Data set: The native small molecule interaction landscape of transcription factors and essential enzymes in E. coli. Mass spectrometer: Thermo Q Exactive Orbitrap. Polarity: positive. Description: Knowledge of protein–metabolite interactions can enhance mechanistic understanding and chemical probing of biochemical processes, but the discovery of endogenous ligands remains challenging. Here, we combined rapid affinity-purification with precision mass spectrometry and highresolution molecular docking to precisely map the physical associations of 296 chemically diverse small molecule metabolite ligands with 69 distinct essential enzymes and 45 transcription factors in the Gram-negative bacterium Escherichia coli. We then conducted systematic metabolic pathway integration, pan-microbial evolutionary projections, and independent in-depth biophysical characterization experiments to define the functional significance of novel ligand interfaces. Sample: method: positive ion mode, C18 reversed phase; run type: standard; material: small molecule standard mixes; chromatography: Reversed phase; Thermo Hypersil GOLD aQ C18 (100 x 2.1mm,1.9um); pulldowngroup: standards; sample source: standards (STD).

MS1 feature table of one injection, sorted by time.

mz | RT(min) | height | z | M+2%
227.128 | 2.75 | 2.5e4 | - | -
269.011 | 2.75 | 2.0e4 | - | -
166.087 | 2.75 | 1.4e4 | - | -
294.957 | 2.75 | 1.3e4 | - | -
231.031 | 2.75 | 8.9e3 | - | -
283.227 | 2.75 | 8.7e3 | - | -
276.999 | 2.75 | 8.5e3 | - | -
542.755 | 2.75 | 8.0e3 | - | -
484.068 | 2.77 | 3.2e4 | - | -
421.322 | 2.77 | 9.9e3 | - | -
267.159 | 2.77 | 8.6e3 | - | -
520.334 | 2.79 | 4.6e4 | - | -
204.066 | 2.79 | 4.0e4 | - | -
245.986 | 2.79 | 1.7e4 | - | -
237.149 | 2.79 | 8.5e3 | - | -
311.999 | 2.80 | 6.3e4 | - | -
161.047 | 2.80 | 5.0e4 | - | -
268.040 | 2.80 | 3.5e4 | - | -
548.291 | 2.80 | 1.9e4 | - | -
349.151 | 2.82 | 1.8e5 | - | -
377.022 | 2.82 | 1.8e5 | - | -
279.019 | 2.82 | 1.3e5 | - | -
293.988 | 2.82 | 1.3e5 | 1 | -
307.014 | 2.82 | 1.2e5 | - | -
264.045 | 2.82 | 1.1e5 | - | -
264.018 | 2.82 | 1.0e5 | - | -
265.004 | 2.82 | 9.9e4 | - | -
279.991 | 2.82 | 9.6e4 | 1 | -
244.043 | 2.82 | 8.9e4 | - | -
215.974 | 2.82 | 8.3e4 | - | -
236.023 | 2.82 | 7.9e4 | - | -
379.915 | 2.82 | 7.6e4 | - | -
314.027 | 2.82 | 7.3e4 | - | -
233.985 | 2.82 | 7.1e4 | - | -
235.985 | 2.82 | 7.0e4 | - | -
292.999 | 2.82 | 6.7e4 | - | -
332.038 | 2.82 | 6.2e4 | - | -
280.027 | 2.82 | 4.8e4 | - | -
246.007 | 2.82 | 4.7e4 | - | -
353.985 | 2.82 | 3.6e4 | - | -
